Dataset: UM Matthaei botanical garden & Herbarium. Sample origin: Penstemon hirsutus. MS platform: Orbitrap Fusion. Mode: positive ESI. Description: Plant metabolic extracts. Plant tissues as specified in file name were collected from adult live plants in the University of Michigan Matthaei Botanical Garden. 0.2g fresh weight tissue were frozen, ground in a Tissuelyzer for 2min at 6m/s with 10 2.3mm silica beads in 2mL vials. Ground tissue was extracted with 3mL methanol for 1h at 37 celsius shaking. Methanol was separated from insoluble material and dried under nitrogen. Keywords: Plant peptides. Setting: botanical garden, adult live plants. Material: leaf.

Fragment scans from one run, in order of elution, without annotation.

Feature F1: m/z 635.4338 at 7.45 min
59.0500:5 89.0602:2 131.1073:6 163.0730:22 163.0959:1 177.0885:100 179.1042:30 193.1199:37 207.0991:41 209.1144:7 223.1304:88 239.1252:20 251.1256:5 253.1408:38 255.1572:5 267.1576:3 269.1358:4 269.1726:4 285.1672:6 293.1717:3 297.1669:3 309.2025:2 325.1988:4 337.1976:1 339.2143:3 355.2088:2 369.2254:4 419.8902:1 452.9372:1 461.3312:1 595.4963:1

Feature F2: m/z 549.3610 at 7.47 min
59.0500:3 131.1069:5 135.0802:1 163.0728:36 177.0885:94 179.1041:10 193.1198:11 207.0991:100 209.1150:12 223.1304:51 239.1252:25 251.1255:4 253.1409:90 255.1555:4 269.1357:15 283.1517:14 285.1668:2 287.1464:1 293.1721:2 297.1669:2 299.1833:2 315.1781:14 325.1976:3 337.1985:2 339.2139:2 355.2079:2 369.2243:6 521.2534:2

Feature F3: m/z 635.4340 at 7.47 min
59.0500:4 131.1068:6 163.0728:22 177.0884:100 179.1042:32 193.1199:33 207.0990:45 209.1146:10 221.1173:1 223.1303:86 239.1251:20 251.1254:3 253.1409:40 255.1568:6 267.1570:2 269.1367:5 269.1707:4 285.1672:4 293.1720:3 297.1679:3 303.1780:1 307.1862:2 325.1988:5 337.1980:2 339.2147:2 355.2078:2 357.2238:1 369.2260:4 419.2629:1 455.2982:1

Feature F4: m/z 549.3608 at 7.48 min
59.0500:4 131.1069:6 163.0728:35 177.0885:99 179.1041:10 193.1198:11 207.0991:100 209.1148:10 223.1303:50 239.1253:23 251.1256:4 253.1408:86 255.1563:3 269.1360:16 283.1515:13 285.1664:2 293.1720:2 297.1678:2 299.1834:2 301.1614:1 315.1777:12 325.1986:3 337.1974:2 339.2147:2 355.2081:2 369.2239:6 521.2560:1

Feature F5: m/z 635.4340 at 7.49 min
59.0500:4 75.0447:1 131.1068:6 163.0728:23 177.0885:100 179.1040:34 193.1198:36 207.0991:47 209.1149:11 223.1304:90 225.1458:1 239.1253:20 251.1246:5 253.1409:40 255.1564:6 267.1566:2 269.1365:2 269.1719:4 285.1665:5 293.1718:3 295.1891:1 297.1676:3 307.1882:2 309.2042:2 325.1990:4 337.2001:2 339.2142:4 355.2118:2 357.2263:1 369.2239:4 419.2624:1 455.2992:1

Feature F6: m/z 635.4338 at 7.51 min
59.0500:4 75.0448:1 131.1068:5 163.0727:22 177.0884:100 179.1041:29 193.1198:32 207.0991:47 209.1148:10 223.1303:88 225.1463:1 239.1252:18 251.1249:5 253.1408:38 255.1569:6 267.1565:2 269.1357:4 269.1720:3 285.1667:4 293.1722:3 297.1679:3 307.1882:1 325.1985:4 337.1996:2 339.2142:4 341.2298:1 355.2101:2 357.2248:1 369.2245:5

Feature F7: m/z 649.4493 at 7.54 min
59.0500:4 131.1068:5 177.0885:100 179.1043:1 193.1198:39 207.0991:56 223.1303:97 239.1611:1 251.1254:2 253.1408:59 267.1561:3 269.1725:7 283.1505:4 293.1735:1 297.1671:2 299.1825:8 337.1967:1 339.2147:2 369.2257:7 383.2433:1

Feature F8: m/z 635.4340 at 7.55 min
59.0500:4 75.0443:1 131.1072:4 163.0727:23 177.0885:100 179.1041:26 193.1199:35 207.0991:46 209.1149:12 223.1303:76 225.1452:1 239.1253:13 251.1261:3 253.1154:2 253.1409:29 255.1567:3 267.1569:1 269.1359:3 269.1716:3 285.1674:4 293.1726:2 295.1873:1 297.1676:2 307.1875:2 325.1980:4 339.2152:2 355.2087:3 357.2235:2 369.2243:4 387.2339:1 477.7449:1 610.6622:1

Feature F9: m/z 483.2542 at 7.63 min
163.0749:1 305.1342:1 337.1594:19 346.1743:2 347.1798:1 407.2053:1 423.2327:92 439.2293:2 455.2577:2 483.2540:100

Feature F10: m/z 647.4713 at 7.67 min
59.0500:3 76.9660:1 131.1068:2 177.0885:100 179.1044:1 193.1198:42 207.0991:28 223.1304:48 239.8997:1 249.7513:1 253.1406:21 265.1773:5 269.1726:4 295.1882:4 335.2188:3 337.2338:13 367.2450:11 369.2250:2 383.2779:2 413.2874:11 559.4001:2 586.3284:1

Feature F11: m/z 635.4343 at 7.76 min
59.0500:4 131.1068:7 163.0728:26 177.0885:100 179.1042:29 193.1199:31 207.0992:41 209.1147:12 223.1303:76 225.1458:1 239.1252:13 251.1258:4 253.1408:46 255.1564:5 267.1562:3 269.1713:3 285.1667:3 293.1721:3 295.1872:2 297.1675:3 307.1898:2 325.1983:4 337.1984:1 339.2157:3 341.2294:2 355.2090:2 357.2257:1 369.2249:4 455.2985:1

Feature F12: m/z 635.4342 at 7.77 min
59.0500:4 131.1069:6 163.0728:23 177.0885:100 179.1041:33 193.1199:31 207.0991:42 209.1148:9 223.1304:76 225.1457:1 239.1253:22 251.1247:4 253.1408:36 255.1569:5 267.1573:2 269.1396:2 269.1706:3 285.1675:5 293.1732:3 295.1877:2 297.1659:2 307.1872:1 325.1982:5 339.2131:3 341.2298:1 355.2072:2 357.2253:1 369.2249:3 455.3002:1

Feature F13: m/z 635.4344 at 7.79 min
59.0500:4 75.0448:1 89.0602:1 131.1069:5 163.0727:18 177.0885:100 179.1041:32 193.1199:31 207.0993:35 209.1146:6 223.1304:81 239.1253:35 239.1499:1 251.1255:3 253.1155:2 253.1410:25 255.1567:6 267.1565:2 269.1357:5 269.1698:2 283.1524:1 285.1666:7 293.1724:4 295.1882:3 297.1661:1 307.1859:1 325.1976:4 337.2002:2 339.2146:3 341.2288:1 355.2094:2 357.2244:1 369.2241:3 371.2424:1 455.2979:2

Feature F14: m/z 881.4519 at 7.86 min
201.0372:9 203.0527:12 261.1471:3 277.1415:9 295.0795:13 335.1105:8 365.1213:12 366.1276:4 369.1694:4 381.1150:6 383.1304:3 385.1628:7 439.2112:3 441.2241:10 457.2175:12 464.1636:18 499.1795:5 503.1898:9 517.2101:4 518.2126:18 519.2194:5 529.1985:3 547.2148:43 550.2018:4 557.2731:3 571.1998:3 582.2265:11 603.2780:17 619.2729:100 621.2905:12 636.2755:4 637.2836:8 661.3207:4 737.3356:34 763.3865:9 766.2749:3

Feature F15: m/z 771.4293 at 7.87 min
149.0952:3 173.0965:6 177.0884:19 184.0734:5 185.0959:4 189.7851:3 191.1067:15 193.1198:6 205.1226:8 207.0997:6 209.1516:3 221.1158:3 223.1297:3 235.1333:5 311.1266:5 313.1402:8 323.1247:5 325.1392:13 337.1795:3 339.1575:4 485.7069:3 501.2632:7 513.2621:16 515.2772:12 545.2491:100 547.2770:3 557.2504:26 559.2678:14 561.2808:6 589.2787:18 591.2925:33 609.3025:5 621.3043:32 630.5574:4 639.3138:4 765.6491:3

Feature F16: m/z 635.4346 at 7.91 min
51.0215:2 57.0706:3 59.0501:4 71.0657:2 131.1070:9 163.0728:20 165.1302:2 177.0885:100 179.1041:35 193.1201:32 207.0990:40 209.1149:10 223.1304:80 239.1250:26 251.1253:4 253.1415:32 255.1565:7 269.1709:4 285.1667:5 293.1723:6 325.1992:5 339.2140:4 414.1397:3 451.2436:3 459.5188:2 550.0486:3 550.6528:3 635.4337:4

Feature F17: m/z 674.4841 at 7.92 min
58.0155:5 82.9384:5 85.9158:6 93.9468:7 94.1184:6 117.0910:6 184.0734:9 203.0707:21 221.0813:13 231.0659:9 249.0767:17 249.1462:7 277.1435:67 295.0816:12 295.1533:7 305.1379:48 313.0938:8 320.0116:6 323.1492:20 351.2154:35 351.8998:7 369.1536:15 379.2112:100 392.6508:7 425.2189:12 425.2897:28 451.7989:7 453.2837:32 555.3522:8

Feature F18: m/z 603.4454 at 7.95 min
131.1070:2 177.0886:100 179.1037:3 191.1042:1 193.1199:36 207.0992:26 221.1148:1 223.1305:28 249.1461:2 253.1413:4 265.1769:4 295.1881:54 311.2187:4 325.1167:6 325.1986:8 341.2286:4 367.2468:3 413.2875:36

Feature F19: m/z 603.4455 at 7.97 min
59.0499:1 131.1068:1 163.0732:2 177.0885:100 179.1038:4 193.1199:34 207.0992:26 223.1304:25 253.1410:6 265.1777:4 269.1726:2 295.1880:52 311.2195:5 325.1159:5 325.1987:7 337.2340:2 341.2296:3 367.2466:3 411.2726:1 413.2874:37

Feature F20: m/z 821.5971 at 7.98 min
59.0500:6 71.0921:1 75.0447:1 96.0568:1 127.0750:1 131.1066:6 177.0885:64 179.1036:2 193.1199:100 197.8425:1 207.0994:5 209.1510:14 223.1304:60 239.1615:20 251.1243:1 253.1407:2 267.1574:3 293.1727:2 309.2032:4 339.2138:2 373.2561:2 486.8404:2 587.6058:1

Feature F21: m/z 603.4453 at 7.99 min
59.0499:1 131.1069:1 163.0730:2 177.0885:100 179.1039:4 193.1199:34 207.0991:26 223.1305:27 249.1459:1 253.1409:10 265.1779:3 269.1718:3 295.1880:50 311.2192:4 325.1161:4 325.1982:7 337.2348:3 341.2298:4 367.2467:4 413.2874:37

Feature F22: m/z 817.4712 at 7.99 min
71.0500:4 99.0447:3 135.0807:4 163.0752:3 173.0960:9 177.0886:64 187.1119:3 191.1069:71 193.1201:3 205.1226:9 207.0992:100 223.1303:6 235.1333:12 253.1409:30 262.2541:3 283.1516:52 301.1627:4 329.1935:21 397.2003:8 473.2309:3 543.2734:3 559.2687:12 561.2833:5 575.2997:3 591.2936:11 603.2968:3 605.3087:3 635.3199:6 637.3366:3 637.5978:7 645.3430:9 657.3412:3 677.3600:5 689.3674:6 721.3929:4 753.4144:3

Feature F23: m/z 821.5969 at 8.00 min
59.0499:4 131.1069:5 177.0885:60 179.1037:1 193.1199:100 207.0991:5 209.1512:11 223.1304:65 237.1459:1 239.1617:17 253.1412:3 267.1563:3 293.1721:1 307.1872:2 309.2029:5 339.2126:3 373.2567:2 455.2997:1 491.8325:1 657.5540:1

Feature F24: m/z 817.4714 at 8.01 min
71.0499:7 135.0803:4 147.0803:3 163.0754:3 173.0963:14 175.1118:3 177.0885:76 191.1068:73 193.1202:5 203.1063:4 205.1223:8 207.0991:100 223.1304:10 235.1330:22 253.1409:50 283.1515:43 301.1621:4 329.1935:20 369.1685:3 397.2005:18 499.2448:3 543.2698:4 559.2668:23 561.2816:11 573.2839:3 575.2972:6 591.2927:20 603.2913:4 605.3092:7 607.3251:4 635.3196:12 637.3328:7 637.5938:5 645.3373:6 667.3467:6 721.3920:4

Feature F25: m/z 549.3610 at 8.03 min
59.0500:3 131.1069:5 163.0728:37 177.0884:100 179.1040:13 193.0837:1 193.1199:10 207.0990:88 209.1147:12 223.1303:49 239.1252:28 251.1251:4 253.1408:68 255.1567:3 269.1358:11 283.1515:11 285.1671:3 293.1719:2 297.1667:2 301.1620:1 315.1774:7 325.1981:4 337.1979:1 339.2139:1 355.2083:2 369.2249:4 481.2561:2

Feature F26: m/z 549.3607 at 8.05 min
59.0499:3 131.1069:5 135.0805:2 163.0728:37 177.0885:100 179.1043:14 193.1201:8 207.0991:80 209.1148:13 223.1303:44 239.1252:36 251.1248:3 253.1409:62 255.1570:2 269.1358:20 283.1510:8 285.1673:5 293.1721:1 299.1842:1 315.1779:13 325.1988:4 337.1987:2 355.2097:3 369.2248:5 387.2334:1 481.2565:8 513.1957:1

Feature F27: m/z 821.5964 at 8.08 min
57.0707:1 59.0501:4 131.1069:5 177.0885:66 179.1043:2 193.1199:100 207.0993:5 209.1509:10 223.1304:59 237.1456:1 239.1615:19 253.1417:3 267.1553:3 293.1760:1 307.1881:2 309.2030:5 339.2132:2 373.2557:2 455.3006:1 670.3677:1

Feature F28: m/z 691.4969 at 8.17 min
59.0500:4 131.1069:4 177.0885:100 179.1041:2 193.1198:62 207.0990:26 209.1513:2 223.1304:81 239.1619:4 251.1237:1 253.1408:32 265.1772:5 267.1570:2 269.1723:16 295.1877:16 297.1678:2 309.2026:1 311.2191:2 325.1990:2 339.2138:2 341.2294:4 357.2254:2 369.2257:2 411.2718:2

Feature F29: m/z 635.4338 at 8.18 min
59.0501:5 75.0448:1 131.1071:5 163.0729:21 165.0891:1 177.0885:100 179.1041:33 193.1199:30 207.0991:37 209.1147:10 221.1155:1 223.1304:83 225.1456:1 239.1252:22 251.1256:4 253.1408:37 255.1569:5 267.1565:2 269.1363:3 269.1718:3 277.2167:1 285.1673:4 293.1723:3 297.1668:3 307.1889:2 325.1986:5 337.1974:1 339.2147:3 341.2278:1 355.2120:2 369.2261:3 470.3728:5 555.2944:1

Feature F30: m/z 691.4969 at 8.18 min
59.0500:3 131.1068:4 177.0885:100 193.1199:63 207.0991:26 209.1511:2 223.1303:81 239.1613:4 251.1252:2 253.1408:27 265.1769:4 267.1566:2 269.1720:14 295.1880:18 297.1671:1 307.1887:1 309.2040:1 311.2185:2 325.1985:2 339.2147:2 341.2302:3 369.2231:2 411.2722:1

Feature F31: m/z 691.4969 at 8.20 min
59.0500:3 131.1069:4 177.0885:100 179.1043:1 193.1199:67 207.0991:29 209.1517:2 223.1303:87 239.1615:5 251.1253:1 253.1409:26 265.1773:6 267.1569:2 269.1721:11 293.1731:1 295.1879:20 297.1671:1 309.2044:1 311.2197:2 325.1992:3 339.2147:2 341.2302:4 369.2257:2 411.2731:2

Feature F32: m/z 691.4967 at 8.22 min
59.0500:3 131.1069:4 177.0885:100 179.1039:1 193.1198:68 207.0991:29 209.1510:2 223.1303:83 239.1615:4 251.1253:2 253.1409:22 265.1771:6 267.1552:2 269.1720:10 293.1720:1 295.1880:21 297.1658:1 309.2032:2 311.2189:3 325.1981:3 339.2147:2 341.2308:4 369.2255:2 411.2738:2

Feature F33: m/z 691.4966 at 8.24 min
59.0500:3 131.1070:5 177.0885:100 179.1037:2 193.1198:65 207.0991:30 209.1510:2 223.1304:83 239.1613:4 251.1247:2 253.1410:17 265.1771:7 267.1558:3 269.1719:8 295.1880:21 297.1675:1 309.2041:1 311.2193:3 325.1970:2 339.2136:2 341.2304:4 369.2263:1 411.2716:3 455.2962:1 481.2593:1

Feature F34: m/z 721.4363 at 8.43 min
170.9966:1 219.0519:2 228.0573:2 268.1329:2 313.2738:4 317.1789:12 321.0493:2 335.1900:3 335.2574:2 338.1667:9 338.6684:1 347.1722:2 349.1591:45 349.6606:7 358.1639:2 358.6805:1 369.6726:1 396.2525:2 477.2792:100 477.7808:24 527.2687:1 573.4879:2

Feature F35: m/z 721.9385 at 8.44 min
121.0650:2 131.0705:3 133.0861:22 165.0913:2 170.9966:2 175.0971:2 177.1123:8 219.0520:2 221.1379:2 228.0571:2 247.2056:6 268.1329:2 273.2212:2 291.2318:13 313.2736:7 314.2780:2 317.1789:18 318.1826:4 321.0492:3 335.1903:4 335.2577:6 338.1667:10 338.6688:4 347.1718:4 349.1590:56 349.6606:25 350.1627:4 358.1639:2 358.6772:2 396.2534:2 477.2792:100 477.7808:85 478.2824:17 527.2694:2 573.4891:2 705.4790:7

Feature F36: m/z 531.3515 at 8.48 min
59.0500:5 75.0448:1 131.1072:4 177.0885:100 179.1044:1 193.1199:22 207.0990:38 223.1304:47 251.1258:2 253.1407:38 269.1720:2 283.1510:1 299.1830:3 369.2250:2 449.1979:1

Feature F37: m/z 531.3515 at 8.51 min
59.0500:4 131.1070:3 177.0886:100 193.1199:21 207.0992:39 223.1305:51 251.1260:2 253.1410:34 269.1729:1 283.1522:1 299.0167:1 299.1824:3 369.2274:1 454.3520:1

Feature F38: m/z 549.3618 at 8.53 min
59.0500:4 76.9495:3 131.1076:6 142.8911:3 163.0727:40 177.0885:95 179.1043:10 193.1202:9 207.0991:100 209.1145:7 223.1301:47 239.1251:28 253.1408:83 269.1353:17 283.1514:11 315.1776:14 339.2177:3 355.2075:4 365.2430:3 369.2247:6 404.1481:3

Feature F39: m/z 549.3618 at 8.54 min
82.9324:3 94.0802:3 131.1068:5 163.0726:31 167.1515:3 177.0884:100 179.1044:12 193.1189:12 207.0992:92 207.9641:3 209.1147:7 223.1306:49 239.1250:25 253.1409:80 269.1362:11 283.1515:11 315.1772:10 369.2264:3 387.2301:3

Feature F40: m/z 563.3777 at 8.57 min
59.0499:3 96.8542:3 131.1066:5 177.0885:100 178.0923:36 190.0090:4 193.1195:5 207.0993:93 208.1032:41 223.1303:42 224.1334:21 253.1410:61 254.1446:34 283.1512:21 284.1542:18 329.1938:12 330.1967:17 349.2265:4 557.5604:4
